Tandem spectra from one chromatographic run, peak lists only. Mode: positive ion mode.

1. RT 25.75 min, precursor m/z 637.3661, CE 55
53.1133 676
55.2380 813
60.3825 726
70.7503 865
85.4521 858
92.4455 804
99.0094 826
101.8351 786
194.0280 999
195.8999 830

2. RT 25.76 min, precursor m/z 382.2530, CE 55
117.0373 918
132.0947 799
214.8873 999
236.2837 926
240.7770 922

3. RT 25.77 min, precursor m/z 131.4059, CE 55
52.7118 917
57.1462 999
66.7992 824
81.4275 999
85.3583 935

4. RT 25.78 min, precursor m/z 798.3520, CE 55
73.0983 882
181.8117 825
223.9466 865
378.7062 921
596.8422 990
600.9893 939
663.3833 999

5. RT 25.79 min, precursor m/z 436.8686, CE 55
50.0039 707
74.9323 795
75.9464 739
101.0110 999
206.0324 992
235.7890 919

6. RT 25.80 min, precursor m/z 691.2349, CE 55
73.8915 763
303.9775 817
315.7165 999
344.8827 730

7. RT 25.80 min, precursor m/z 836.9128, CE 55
61.7103 676
72.3114 758
74.5742 774
86.4671 763
101.8198 928
102.8340 713
107.7516 796
116.5246 779
132.8223 853
143.8274 868
150.3506 999
178.0858 990
190.5957 872
196.3319 776

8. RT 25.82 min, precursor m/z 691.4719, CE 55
57.9620 822
230.7699 829
258.9887 979
338.9673 916
597.8361 999

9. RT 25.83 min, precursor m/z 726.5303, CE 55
72.9224 684
77.0475 702
226.1335 877
251.1804 872
265.9138 956
369.1110 836
520.3744 946
686.8804 999

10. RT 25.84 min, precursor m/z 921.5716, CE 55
325.7929 888
391.0284 930
391.7755 910
430.3488 799
663.4170 897
725.6286 882
756.2293 999

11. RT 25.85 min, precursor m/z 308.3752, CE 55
60.2883 717
81.7958 784
90.0583 999
107.5678 799
271.5667 846
289.1762 937

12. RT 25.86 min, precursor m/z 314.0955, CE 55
62.2827 697
67.4766 775
67.6156 838
80.5508 719
113.7085 920
149.2148 835
177.4097 889
284.3636 999
299.8103 851

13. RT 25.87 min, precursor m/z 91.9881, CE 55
54.9640 750
57.9516 997
58.0413 697
61.8969 790
67.0574 825
68.0605 799
69.0360 808
76.0389 999
76.8731 980
80.1054 864

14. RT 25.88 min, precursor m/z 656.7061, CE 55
69.9309 830
84.9587 932
116.0255 854
125.0830 999
338.2074 979

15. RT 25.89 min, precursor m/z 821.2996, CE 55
73.0704 796
74.0820 682
220.1358 886
267.0796 900
290.9603 815
322.9240 961
350.1295 770
735.7581 999

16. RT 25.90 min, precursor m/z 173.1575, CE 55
104.1318 902
115.7377 999
133.8570 883

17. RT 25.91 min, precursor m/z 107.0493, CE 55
50.8806 909
77.8713 999

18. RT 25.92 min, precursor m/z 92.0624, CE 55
57.1769 999
58.0991 925
58.3596 814
77.1873 971
77.3699 966
83.6691 916

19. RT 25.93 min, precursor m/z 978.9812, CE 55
79.8849 692
255.2285 802
270.9636 811
337.1932 760
581.2789 781
715.8148 999

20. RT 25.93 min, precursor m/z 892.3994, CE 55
446.3633 830
540.5867 840
681.5718 999
708.5601 980
814.2413 947

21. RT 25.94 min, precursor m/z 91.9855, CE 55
52.7007 919
54.7967 832
57.7780 759
57.9770 999
74.7551 896
82.3840 967
87.0312 846

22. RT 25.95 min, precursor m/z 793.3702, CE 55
59.9483 754
246.0568 883
269.8629 999
537.0372 817
558.5341 940

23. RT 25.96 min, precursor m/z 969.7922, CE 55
140.0627 823
154.8697 727
210.2303 852
228.0488 935
943.5132 999

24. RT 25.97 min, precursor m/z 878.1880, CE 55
75.0358 605
127.9792 722
130.8623 713
139.9704 562
154.0949 734
206.2133 905
211.8440 735
236.7468 731
272.2206 731
389.8198 838
739.8450 999

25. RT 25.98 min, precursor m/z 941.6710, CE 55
164.8930 999
355.3617 947
676.1778 975
689.1978 973

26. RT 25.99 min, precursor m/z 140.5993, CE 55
55.3230 782
56.0008 795
84.9312 877
124.7735 999

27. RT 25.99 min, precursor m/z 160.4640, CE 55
50.3132 661
50.7261 740
57.1556 699
60.0922 700
61.7601 728
63.1083 696
67.0676 732
78.2329 696
91.6680 999
112.0324 780

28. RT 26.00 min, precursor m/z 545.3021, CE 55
88.0480 721
89.0051 938
112.9862 891
173.0001 796
331.2782 955
395.4689 909
421.3724 999

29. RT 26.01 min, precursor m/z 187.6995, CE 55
59.4493 776
60.6738 938
64.0942 754
71.5349 799
106.3660 999
112.8718 919
155.2652 827

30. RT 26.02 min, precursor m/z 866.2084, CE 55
89.6564 999
114.2465 764
160.3340 871
253.8219 723
410.7872 815

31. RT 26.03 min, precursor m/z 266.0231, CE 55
74.4009 894
78.7349 931
111.9141 791
124.0575 801
134.6064 999
150.0354 832

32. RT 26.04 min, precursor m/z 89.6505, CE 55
59.1042 899
68.1279 968
71.5264 872
72.2583 999

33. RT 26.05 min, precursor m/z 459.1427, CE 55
65.1129 979
73.0975 762
89.3613 884
108.8933 845
113.4047 895
249.5827 960
318.8767 999

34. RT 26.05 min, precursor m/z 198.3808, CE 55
50.0888 689
50.9364 688
75.5849 778
85.4628 999
101.8675 802
160.7583 975

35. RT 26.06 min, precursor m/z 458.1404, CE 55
55.7339 706
56.7168 685
59.4521 745
99.5085 911
102.4789 999
115.2057 930
157.7087 796
190.6252 849
198.7122 828
293.4761 889
340.7031 874
395.4306 957

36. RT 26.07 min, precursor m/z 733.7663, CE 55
238.0266 867
359.0828 837
376.0551 873
494.1873 833
654.5602 999

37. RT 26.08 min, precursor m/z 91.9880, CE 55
52.0733 748
64.0162 999
65.1420 741
80.3149 793

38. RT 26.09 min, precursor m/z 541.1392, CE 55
62.0667 776
67.8824 781
110.8661 804
140.9017 779
165.0773 999
262.7818 915
345.2843 949

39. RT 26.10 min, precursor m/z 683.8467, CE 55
160.9940 882
198.8695 861
221.8468 849
452.9363 999
579.4241 989

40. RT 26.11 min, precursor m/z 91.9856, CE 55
52.2534 856
53.1779 827
54.0288 878
62.5074 820
69.5318 999

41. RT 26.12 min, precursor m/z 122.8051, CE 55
50.3299 768
51.5259 662
58.9661 747
61.9849 999
65.6360 920
74.3649 922

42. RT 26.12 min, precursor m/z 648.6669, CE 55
56.7775 781
65.7525 869
82.7393 875
91.9859 999
98.8247 921
137.4632 831
161.2250 825
238.9911 952
240.9084 839
242.3394 900

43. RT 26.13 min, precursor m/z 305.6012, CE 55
54.8907 742
63.9164 636
66.0992 887
69.9415 733
79.0219 720
126.1046 755
246.7453 999

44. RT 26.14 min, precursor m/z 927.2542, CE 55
64.6646 819
67.1580 856
77.7641 999
84.4982 951
162.3395 821
168.8272 921
244.2151 904
790.3587 945

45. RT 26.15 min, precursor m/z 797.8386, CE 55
63.8365 987
68.5801 782
80.0750 753
91.1336 795
95.4525 780
111.3731 967
203.8640 920
676.9769 999

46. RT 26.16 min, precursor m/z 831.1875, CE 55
90.8595 814
102.9015 858
266.1156 796
520.6721 857
575.6721 999
655.3264 936

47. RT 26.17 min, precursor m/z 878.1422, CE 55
69.0822 839
73.9725 683
266.2543 928
407.4362 872
421.4940 885
439.9578 999
771.9473 997

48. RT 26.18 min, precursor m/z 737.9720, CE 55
55.0017 711
67.0922 783
241.9743 795
242.7275 948
432.3553 999
494.9245 878

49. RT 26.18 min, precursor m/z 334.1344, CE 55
74.9498 915
167.1687 999
239.2454 920
265.0238 924
328.0126 971

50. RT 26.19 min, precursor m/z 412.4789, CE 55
67.6656 679
98.7634 844
112.2149 779
112.2856 795
344.4958 875
375.3539 999

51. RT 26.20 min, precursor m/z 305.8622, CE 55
71.3195 770
77.7072 720
118.9706 803
143.1218 999
299.7039 983

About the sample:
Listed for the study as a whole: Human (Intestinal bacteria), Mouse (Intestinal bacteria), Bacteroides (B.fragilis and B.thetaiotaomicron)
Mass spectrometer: Thermo Q-Exactive HF
Preparation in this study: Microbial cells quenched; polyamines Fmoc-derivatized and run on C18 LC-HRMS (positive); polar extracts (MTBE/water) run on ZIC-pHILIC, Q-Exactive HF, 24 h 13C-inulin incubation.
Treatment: 13C-labelled inulin tracer
Method: Fmoc-derivatization-LC-HRMS
Time: 24 h
Material: microbial cells
Project: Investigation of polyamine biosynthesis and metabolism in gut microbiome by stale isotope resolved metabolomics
